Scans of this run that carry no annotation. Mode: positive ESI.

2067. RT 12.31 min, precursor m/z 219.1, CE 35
1. 175.1  10000
2. 203.1  378
3. 204.1  410

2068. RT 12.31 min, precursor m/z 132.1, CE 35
1. 86.0  10000
2. 114.0  205

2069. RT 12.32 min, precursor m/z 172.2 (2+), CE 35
1. 55.1  239
2. 142.8  1647
3. 154.1  300
4. 163.8  10000
5. 227.2  201
6. 255.1  832
7. 272.2  1135
8. 273.3  258

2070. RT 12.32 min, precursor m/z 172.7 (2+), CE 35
1. 55.1  242
2. 72.1  209
3. 142.9  1278
4. 163.9  10000
5. 164.7  1278
6. 255.2  677
7. 256.2  528
8. 272.3  665
9. 273.3  570

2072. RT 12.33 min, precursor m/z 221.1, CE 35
1. 175.1  10000
2. 176.1  2759
3. 203.1  439
4. 204.1  654

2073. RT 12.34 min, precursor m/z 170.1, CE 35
1. 110.1  214
2. 152.1  10000

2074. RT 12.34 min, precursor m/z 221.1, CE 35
1. 175.3  1542
2. 176.1  10000
3. 204.2  555
4. 205.1  551

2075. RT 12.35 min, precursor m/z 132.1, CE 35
1. 86.1  10000

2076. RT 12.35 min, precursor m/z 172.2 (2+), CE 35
1. 142.9  1294
2. 163.9  10000
3. 164.7  746
4. 255.2  679
5. 256.1  470
6. 272.3  692
7. 273.3  549

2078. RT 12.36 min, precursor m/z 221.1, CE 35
1. 175.1  10000
2. 176.1  2612
3. 203.2  410
4. 204.2  601

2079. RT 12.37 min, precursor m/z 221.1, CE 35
1. 175.3  1444
2. 176.1  10000
3. 204.2  469
4. 205.2  508

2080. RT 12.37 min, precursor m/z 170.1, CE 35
1. 110.0  259
2. 152.1  10000

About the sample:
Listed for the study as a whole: Physcomitrium patens, blank sample
Acquired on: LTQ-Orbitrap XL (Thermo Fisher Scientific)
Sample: strain: Gransden; treatment: 14C treatment; organism: Physcomitrium patens; tissue: gametophore
Study: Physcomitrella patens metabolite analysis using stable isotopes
